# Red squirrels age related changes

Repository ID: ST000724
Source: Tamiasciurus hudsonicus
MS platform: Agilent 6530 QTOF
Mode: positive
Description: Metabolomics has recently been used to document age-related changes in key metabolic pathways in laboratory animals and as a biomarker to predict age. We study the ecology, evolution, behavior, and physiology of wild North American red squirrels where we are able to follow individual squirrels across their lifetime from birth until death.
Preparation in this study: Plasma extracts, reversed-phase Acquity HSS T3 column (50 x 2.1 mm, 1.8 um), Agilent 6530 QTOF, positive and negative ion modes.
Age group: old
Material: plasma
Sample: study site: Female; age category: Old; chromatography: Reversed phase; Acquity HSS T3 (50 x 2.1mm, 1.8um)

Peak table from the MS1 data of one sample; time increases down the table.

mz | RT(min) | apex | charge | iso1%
299.129 | 10.72 | 1.1e4 | 1 | 22
186.149 | 10.75 | 8.8e3 | - | -
569.316 | 10.79 | 1.2e4 | 1 | 27
564.359 | 10.79 | 6.3e3 | 1 | 27
296.153 | 10.79 | 5.1e3 | 2 | 24
547.335 | 10.79 | 4.5e3 | 1 | 31
233.079 | 10.81 | 7.7e3 | - | -
179.105 | 10.83 | 1.3e4 | 1 | 14
561.400 | 10.83 | 6.2e3 | 1 | 35
517.370 | 10.83 | 5.7e3 | 1 | 28
429.317 | 10.83 | 2.5e3 | - | -
285.096 | 10.83 | 9.5e3 | 1 | 14
83.050 | 10.83 | 6.0e3 | 1 | 7
171.147 | 10.83 | 3.3e3 | - | -
392.703 | 10.85 | 6.7e3 | 2 | 45
247.093 | 10.87 | 5.8e3 | - | -
605.425 | 10.90 | 4.8e3 | 1 | 32
649.450 | 10.90 | 4.5e3 | 1 | 32
561.397 | 10.90 | 4.1e3 | 1 | 33
517.372 | 10.90 | 3.7e3 | 1 | 24
639.407 | 10.90 | 3.3e3 | 1 | 42
551.354 | 10.90 | 3.1e3 | 1 | 39
473.345 | 10.90 | 2.9e3 | - | -
143.032 | 10.91 | 8.0e3 | - | -
595.383 | 10.91 | 3.6e3 | 1 | 44
683.433 | 10.91 | 3.5e3 | - | -
737.502 | 10.91 | 2.6e3 | - | -
727.461 | 10.91 | 2.6e3 | 1 | 43
693.475 | 10.92 | 3.7e3 | 1 | 42
185.117 | 10.95 | 1.0e4 | - | -
284.058 | 10.95 | 3.8e3 | - | -
268.087 | 10.95 | 2.5e3 | - | -
189.112 | 10.96 | 7.2e3 | 1 | 11
206.139 | 10.96 | 4.5e3 | - | -
125.096 | 10.97 | 5.3e3 | - | -
134.547 | 10.97 | 4.4e3 | - | -
227.062 | 10.97 | 4.1e3 | - | -
253.066 | 11.03 | 4.4e3 | - | -
235.029 | 11.03 | 3.6e3 | - | -
246.022 | 11.04 | 8.8e3 | 1 | 16
189.023 | 11.04 | 6.7e3 | 1 | 13
236.015 | 11.04 | 4.7e3 | - | -
277.040 | 11.04 | 3.6e3 | 1 | 18
339.090 | 11.04 | 2.7e3 | - | -
230.050 | 11.05 | 4.6e3 | - | -
195.040 | 11.05 | 3.1e3 | - | -
115.528 | 11.06 | 3.5e3 | - | -
173.056 | 11.06 | 2.5e3 | - | -
561.398 | 11.08 | 6.2e3 | 1 | 33
473.346 | 11.08 | 6.1e3 | - | -
517.373 | 11.08 | 6.1e3 | - | -
605.426 | 11.08 | 5.0e3 | - | -
649.452 | 11.08 | 4.0e3 | - | -
429.319 | 11.08 | 3.3e3 | - | -
595.382 | 11.08 | 3.2e3 | - | -
551.358 | 11.08 | 2.9e3 | - | -
639.412 | 11.08 | 2.8e3 | - | -
201.112 | 11.14 | 8.5e3 | 1 | 13
218.139 | 11.14 | 3.6e3 | - | -
224.103 | 11.14 | 3.4e3 | - | -
184.992 | 11.17 | 3.6e3 | - | -
237.111 | 11.23 | 3.2e3 | - | -
169.122 | 11.24 | 4.5e3 | 1 | 18
209.095 | 11.25 | 1.1e4 | - | -
151.051 | 11.26 | 4.0e3 | - | -
227.126 | 11.27 | 1.3e4 | 1 | 15
195.099 | 11.28 | 8.0e3 | 1 | 12
155.107 | 11.29 | 5.7e3 | - | -
163.040 | 11.31 | 7.3e3 | 1 | 14
591.359 | 11.31 | 3.1e3 | 1 | 35
613.341 | 11.32 | 7.3e3 | 1 | 31
318.165 | 11.32 | 5.7e3 | 2 | 27
608.386 | 11.33 | 3.9e3 | 1 | 34
307.176 | 11.33 | 3.4e3 | 2 | 35
184.993 | 11.42 | 3.7e3 | - | -
194.118 | 11.43 | 2.5e3 | - | -
517.372 | 11.44 | 7.9e3 | 1 | 31
561.399 | 11.44 | 7.7e3 | - | -
605.423 | 11.44 | 7.3e3 | 1 | 31
143.032 | 11.44 | 7.1e3 | - | -
473.346 | 11.44 | 6.2e3 | - | -
649.450 | 11.44 | 5.7e3 | - | -
595.381 | 11.44 | 3.7e3 | - | -
429.320 | 11.44 | 3.5e3 | - | -
551.355 | 11.44 | 3.5e3 | - | -
639.407 | 11.44 | 3.5e3 | 1 | 36
507.328 | 11.44 | 3.3e3 | - | -
683.436 | 11.44 | 2.9e3 | - | -
737.503 | 11.44 | 2.8e3 | - | -
229.141 | 11.51 | 7.0e3 | 1 | 18
207.159 | 11.51 | 2.5e3 | - | -
197.115 | 11.58 | 3.2e3 | - | -
374.254 | 11.68 | 2.5e3 | 1 | 32
211.096 | 11.73 | 4.2e3 | - | -
143.960 | 11.76 | 4.3e3 | - | -
329.188 | 11.79 | 4.3e3 | 2 | 31
340.180 | 11.80 | 6.4e3 | 2 | 32
657.367 | 11.80 | 5.0e3 | 1 | 29
337.700 | 11.80 | 2.5e3 | 2 | 48
184.993 | 11.81 | 4.7e3 | - | -
126.087 | 11.81 | 2.5e3 | - | -
126.977 | 11.84 | 6.3e3 | - | -
191.084 | 11.87 | 8.5e3 | 1 | 17
213.066 | 11.87 | 6.0e3 | - | -
490.762 | 11.91 | 3.7e3 | 2 | 69
183.100 | 11.93 | 3.1e3 | 1 | 19
297.169 | 12.02 | 2.5e3 | - | -
361.140 | 12.03 | 2.6e3 | - | -
267.122 | 12.04 | 6.8e3 | - | -
227.129 | 12.05 | 2.5e3 | - | -
188.071 | 12.17 | 4.9e3 | 1 | 18
351.202 | 12.23 | 2.9e3 | 2 | 44
362.191 | 12.23 | 5.7e3 | 2 | 32
359.713 | 12.23 | 3.7e3 | 2 | 34
151.075 | 12.28 | 8.8e3 | - | -
167.068 | 12.28 | 2.6e3 | - | -
209.116 | 12.28 | 2.5e3 | - | -
223.096 | 12.34 | 3.5e3 | - | -
238.141 | 12.44 | 4.4e3 | - | -
198.149 | 12.44 | 3.1e3 | - | -
188.164 | 12.45 | 4.2e3 | 1 | 16
155.107 | 12.46 | 4.7e3 | 1 | 18
216.160 | 12.46 | 2.7e3 | - | -
195.101 | 12.47 | 7.9e3 | 1 | 15
221.117 | 12.49 | 2.8e3 | - | -
191.107 | 12.58 | 4.0e3 | 1 | 23
369.154 | 12.63 | 4.8e3 | 1 | 22
381.728 | 12.64 | 3.5e3 | 2 | 41
373.214 | 12.64 | 2.5e3 | 2 | 56
384.205 | 12.64 | 4.8e3 | 2 | 44
200.164 | 12.74 | 3.3e3 | - | -
254.173 | 12.74 | 3.0e3 | - | -
222.146 | 12.75 | 3.0e3 | - | -
295.188 | 12.76 | 5.7e3 | 1 | 20
397.148 | 12.79 | 3.2e3 | 1 | 25
181.122 | 12.79 | 3.0e3 | 1 | 18
401.194 | 12.82 | 6.1e3 | 1 | 30
379.213 | 12.83 | 5.2e3 | 1 | 31
299.112 | 12.84 | 4.8e3 | 1 | 22
184.990 | 12.85 | 4.2e3 | - | -
582.808 | 12.85 | 2.5e3 | 2 | 78
477.250 | 12.88 | 5.1e3 | 1 | 26
157.122 | 12.99 | 4.2e3 | - | -
139.112 | 13.00 | 4.0e3 | 1 | 16
406.219 | 13.00 | 3.7e3 | 2 | 41
197.115 | 13.01 | 4.3e3 | - | -
403.740 | 13.01 | 3.5e3 | 2 | 41
209.115 | 13.03 | 2.5e3 | - | -
184.991 | 13.06 | 4.5e3 | - | -
166.087 | 13.09 | 2.9e3 | - | -
535.251 | 13.13 | 3.6e3 | 1 | 30
477.249 | 13.13 | 3.1e3 | 1 | 30
225.111 | 13.18 | 8.3e3 | 1 | 15
185.117 | 13.19 | 4.3e3 | - | -
283.201 | 13.21 | 3.4e3 | - | -
283.203 | 13.22 | 2.9e3 | - | -
166.087 | 13.33 | 5.1e3 | - | -
237.111 | 13.34 | 1.4e4 | 1 | 17
197.118 | 13.34 | 5.6e3 | - | -
428.230 | 13.34 | 3.3e3 | 2 | 41
203.104 | 13.34 | 3.1e3 | 1 | 15
425.752 | 13.34 | 2.7e3 | 2 | 42
215.129 | 13.34 | 2.5e3 | - | -
181.122 | 13.35 | 3.2e3 | - | -
361.201 | 13.59 | 3.3e3 | 1 | 33
253.142 | 13.59 | 3.1e3 | - | -
183.138 | 13.68 | 3.4e3 | 1 | 22
237.112 | 13.68 | 2.7e3 | - | -
223.131 | 13.69 | 6.8e3 | - | -
236.072 | 13.69 | 6.0e3 | - | -
214.090 | 13.69 | 5.3e3 | - | -
209.116 | 13.76 | 3.1e3 | - | -
185.117 | 13.92 | 1.0e4 | 1 | 12
203.128 | 13.92 | 4.6e3 | - | -
223.130 | 13.94 | 2.6e3 | - | -
211.131 | 14.00 | 2.7e3 | - | -
149.003 | 14.06 | 3.5e3 | - | -
253.143 | 14.09 | 3.3e3 | - | -
441.229 | 14.12 | 5.2e3 | 1 | 34
517.242 | 14.13 | 1.0e4 | 1 | 29
459.239 | 14.13 | 7.1e3 | 1 | 32
265.196 | 14.13 | 2.5e3 | - | -
283.206 | 14.14 | 8.9e3 | 1 | 25
337.237 | 14.14 | 4.4e3 | - | -
711.286 | 14.14 | 3.4e3 | - | -
513.272 | 14.14 | 2.7e3 | 1 | 30
241.142 | 14.33 | 8.1e3 | - | -
209.117 | 14.33 | 4.2e3 | - | -
252.158 | 14.35 | 5.9e3 | - | -
230.175 | 14.35 | 4.5e3 | - | -
212.165 | 14.36 | 3.8e3 | - | -
179.105 | 14.36 | 2.5e3 | - | -
231.143 | 14.37 | 5.7e3 | - | -
713.299 | 14.38 | 5.9e3 | 1 | 41
321.240 | 14.38 | 2.5e3 | 1 | 25
303.232 | 14.39 | 3.1e3 | 1 | 26
479.264 | 14.39 | 4.0e3 | - | -
186.985 | 14.40 | 2.5e3 | - | -
211.131 | 14.42 | 2.9e3 | - | -
597.305 | 14.47 | 2.6e3 | 1 | 45
305.249 | 14.50 | 2.9e3 | 1 | 22
247.096 | 14.52 | 3.2e3 | 1 | 18
225.115 | 14.53 | 3.1e3 | - | -
213.147 | 14.60 | 5.8e3 | - | -
349.201 | 14.60 | 2.5e3 | - | -
265.108 | 14.64 | 5.2e3 | - | -
236.163 | 14.64 | 7.6e3 | - | -
214.180 | 14.65 | 1.3e4 | 1 | 15
268.188 | 14.65 | 1.2e4 | 1 | 15
403.264 | 14.66 | 3.6e3 | 1 | 31
421.274 | 14.67 | 8.2e3 | 1 | 32
691.331 | 14.67 | 7.5e3 | 1 | 42
597.307 | 14.67 | 3.0e3 | 1 | 32
163.076 | 14.70 | 2.6e3 | - | -
261.111 | 14.71 | 1.4e4 | 1 | 17
358.259 | 14.77 | 2.7e3 | - | -
115.112 | 14.80 | 4.4e3 | - | -
265.106 | 14.80 | 7.3e3 | 1 | 16
191.164 | 14.82 | 7.5e3 | - | -
59.050 | 14.83 | 5.1e3 | - | -
279.158 | 14.83 | 3.9e3 | 1 | 26
214.126 | 14.84 | 1.3e4 | - | -
216.196 | 14.85 | 6.7e3 | 1 | 19
238.178 | 14.85 | 7.1e3 | - | -
300.280 | 14.85 | 2.6e3 | 2 | 46
465.175 | 14.88 | 3.2e3 | - | -
677.352 | 14.89 | 3.5e3 | 1 | 49
583.326 | 14.89 | 3.3e3 | 1 | 35
149.005 | 14.97 | 3.2e3 | - | -
277.141 | 15.02 | 3.3e3 | - | -
267.207 | 15.03 | 1.1e4 | 1 | 18
209.118 | 15.04 | 6.0e3 | - | -
249.112 | 15.05 | 6.7e3 | - | -
158.006 | 15.06 | 3.3e3 | - | -
239.126 | 15.10 | 1.1e4 | - | -
199.133 | 15.10 | 5.2e3 | 1 | 18
303.230 | 15.14 | 3.4e3 | 1 | 24
515.286 | 15.15 | 7.6e3 | 1 | 32
537.267 | 15.15 | 6.7e3 | 1 | 29
321.243 | 15.15 | 5.9e3 | - | -
177.055 | 15.15 | 8.2e3 | 1 | 13
143.960 | 15.15 | 6.1e3 | - | -
235.131 | 15.16 | 5.6e3 | - | -
223.099 | 15.16 | 4.6e3 | - | -
331.084 | 15.21 | 7.4e3 | 1 | 19
269.114 | 15.21 | 3.7e3 | 1 | 20
330.078 | 15.21 | 3.3e3 | - | -
248.186 | 15.22 | 1.4e4 | 1 | 16
195.137 | 15.22 | 6.6e3 | - | -
499.258 | 15.22 | 5.3e3 | - | -
347.187 | 15.22 | 4.3e3 | - | -
316.111 | 15.22 | 4.1e3 | - | -
153.128 | 15.22 | 4.0e3 | 1 | 16
483.293 | 15.22 | 2.8e3 | - | -
129.053 | 15.22 | 2.6e3 | - | -
135.057 | 15.23 | 1.3e4 | - | -
250.133 | 15.23 | 1.2e4 | 2 | 24
275.125 | 15.23 | 4.5e3 | - | -
135.115 | 15.23 | 3.4e3 | - | -
143.960 | 15.28 | 6.5e3 | - | -
158.009 | 15.31 | 2.7e3 | - | -
362.255 | 15.33 | 2.7e3 | - | -
143.993 | 15.35 | 3.0e3 | - | -
172.977 | 15.38 | 1.4e4 | - | -
143.032 | 15.38 | 2.5e3 | - | -
180.136 | 15.43 | 1.2e4 | 1 | 11
123.004 | 15.45 | 2.8e3 | - | -
223.131 | 15.46 | 2.7e3 | - | -
267.159 | 15.47 | 2.6e3 | - | -
289.144 | 15.48 | 2.7e3 | - | -
328.249 | 15.49 | 1.0e4 | 1 | 20
347.221 | 15.60 | 3.5e3 | 1 | 24
140.993 | 15.60 | 2.7e3 | - | -
515.285 | 15.61 | 8.8e3 | 1 | 37
537.268 | 15.61 | 5.1e3 | 1 | 30
321.242 | 15.61 | 2.7e3 | 1 | 25
535.253 | 15.71 | 3.2e3 | 1 | 31
129.984 | 15.71 | 2.5e3 | - | -
168.983 | 15.76 | 3.2e3 | - | -
387.213 | 15.77 | 5.0e3 | - | -
251.127 | 15.80 | 2.7e3 | - | -
186.985 | 15.80 | 2.8e3 | - | -
337.238 | 15.81 | 4.7e3 | - | -
513.270 | 15.81 | 2.8e3 | - | -
510.328 | 15.81 | 2.6e3 | 1 | 39
317.138 | 15.84 | 3.3e3 | 1 | 19
257.155 | 15.92 | 3.3e3 | - | -
537.268 | 15.92 | 2.6e3 | 1 | 32
237.146 | 15.97 | 3.5e3 | 1 | 19
143.994 | 15.98 | 2.6e3 | - | -
303.230 | 16.00 | 3.3e3 | - | -
519.256 | 16.00 | 2.8e3 | 1 | 27
479.264 | 16.01 | 5.2e3 | - | -
223.133 | 16.05 | 7.9e3 | - | -
271.086 | 16.05 | 6.8e3 | - | -
245.115 | 16.05 | 5.9e3 | 1 | 13
133.557 | 16.06 | 4.2e3 | - | -
209.116 | 16.07 | 4.6e3 | - | -
255.161 | 16.10 | 4.0e3 | 1 | 19
307.154 | 16.10 | 4.0e3 | - | -
140.989 | 16.10 | 2.6e3 | - | -
277.143 | 16.10 | 4.7e3 | - | -
143.992 | 16.12 | 3.2e3 | - | -
168.986 | 16.13 | 3.1e3 | - | -
207.136 | 16.14 | 3.5e3 | 1 | 24
185.152 | 16.14 | 2.5e3 | - | -
355.225 | 16.15 | 4.0e3 | 1 | 25
143.033 | 16.15 | 2.6e3 | - | -
237.147 | 16.16 | 1.6e4 | 1 | 14
197.154 | 16.16 | 4.5e3 | - | -
215.164 | 16.16 | 3.8e3 | - | -
289.144 | 16.16 | 2.5e3 | 1 | 24
209.120 | 16.17 | 2.7e3 | - | -
281.173 | 16.18 | 8.8e3 | - | -
535.251 | 16.19 | 3.3e3 | 1 | 31
274.185 | 16.20 | 4.8e3 | - | -
463.271 | 16.20 | 3.5e3 | 1 | 34
521.270 | 16.20 | 2.8e3 | 1 | 40
521.275 | 16.21 | 2.7e3 | 1 | 42
182.985 | 16.22 | 1.1e4 | - | -
143.993 | 16.22 | 3.3e3 | - | -
348.274 | 16.27 | 8.8e3 | 1 | 26
237.147 | 16.35 | 1.1e4 | 1 | 14
183.138 | 16.35 | 4.3e3 | - | -
215.164 | 16.35 | 4.0e3 | - | -
183.080 | 16.35 | 3.0e3 | - | -
515.298 | 16.35 | 1.4e4 | 1 | 28
421.274 | 16.35 | 1.3e4 | 1 | 32
403.264 | 16.35 | 5.9e3 | 1 | 29
149.004 | 16.38 | 3.2e3 | - | -
777.693 | 16.40 | 4.2e3 | 1 | 23
384.275 | 16.45 | 3.0e3 | - | -
143.998 | 16.51 | 3.1e3 | - | -
140.988 | 16.55 | 2.7e3 | - | -
299.163 | 16.56 | 1.0e4 | 1 | 21
193.120 | 16.56 | 3.8e3 | - | -
675.336 | 16.56 | 2.7e3 | 1 | 45
617.332 | 16.57 | 3.8e3 | 1 | 37
107.029 | 16.57 | 3.6e3 | - | -
293.175 | 16.60 | 4.5e3 | 1 | 18
186.985 | 16.60 | 2.8e3 | - | -
387.181 | 16.63 | 1.3e4 | 1 | 28
404.208 | 16.63 | 8.2e3 | 1 | 27
143.960 | 16.63 | 7.6e3 | - | -
186.984 | 16.64 | 2.7e3 | - | -
289.179 | 16.68 | 3.5e3 | - | -
143.963 | 16.69 | 6.6e3 | - | -
439.195 | 16.69 | 2.7e3 | - | -
265.178 | 16.70 | 3.8e3 | - | -
158.008 | 16.70 | 3.5e3 | - | -
223.167 | 16.70 | 3.4e3 | - | -
339.153 | 16.70 | 2.8e3 | - | -
237.173 | 16.70 | 1.1e4 | - | -
301.203 | 16.70 | 1.0e4 | 1 | 22
265.181 | 16.70 | 4.1e3 | - | -
318.227 | 16.70 | 3.7e3 | - | -
283.194 | 16.70 | 3.5e3 | - | -
227.165 | 16.70 | 2.6e3 | - | -
253.142 | 16.73 | 1.3e4 | 1 | 18
213.149 | 16.73 | 6.4e3 | 1 | 16
140.993 | 16.74 | 2.7e3 | - | -
263.128 | 16.75 | 1.1e4 | 1 | 19
223.137 | 16.75 | 6.5e3 | - | -
271.090 | 16.75 | 4.0e3 | 1 | 23
240.070 | 16.76 | 2.9e3 | - | -
303.159 | 16.79 | 6.8e3 | 1 | 18
661.357 | 16.82 | 4.9e3 | 1 | 43
603.353 | 16.82 | 4.5e3 | 1 | 40
369.226 | 16.83 | 2.8e3 | - | -
279.157 | 16.87 | 9.5e3 | 1 | 17
497.288 | 16.87 | 4.9e3 | 1 | 30
257.172 | 16.87 | 2.7e3 | - | -
257.115 | 16.88 | 4.3e3 | 1 | 26
281.174 | 16.89 | 6.6e3 | 1 | 22
235.135 | 16.89 | 3.2e3 | - | -
241.179 | 16.89 | 2.5e3 | - | -
257.118 | 16.90 | 3.3e3 | - | -
241.181 | 16.90 | 2.8e3 | - | -
477.250 | 16.90 | 2.5e3 | 1 | 41
285.186 | 16.94 | 2.8e3 | - | -
353.231 | 16.95 | 3.9e3 | - | -
97.969 | 16.97 | 6.5e3 | - | -
359.220 | 17.06 | 4.2e3 | 1 | 26
186.985 | 17.07 | 3.0e3 | - | -
337.236 | 17.07 | 2.6e3 | 1 | 24
227.165 | 17.09 | 7.1e3 | 1 | 16
455.225 | 17.09 | 3.3e3 | 1 | 27
367.191 | 17.09 | 2.9e3 | - | -
142.063 | 17.10 | 3.2e3 | - | -
350.988 | 17.10 | 2.8e3 | - | -
327.196 | 17.10 | 2.7e3 | 1 | 24
245.176 | 17.11 | 4.6e3 | - | -
329.130 | 17.11 | 2.6e3 | - | -
287.222 | 17.11 | 1.2e4 | 1 | 24
269.210 | 17.11 | 8.5e3 | 1 | 23
348.992 | 17.11 | 2.6e3 | - | -
168.983 | 17.12 | 3.3e3 | - | -
257.173 | 17.16 | 4.6e3 | 1 | 19
274.275 | 17.18 | 1.0e4 | 1 | 22
479.265 | 17.21 | 4.0e3 | - | -
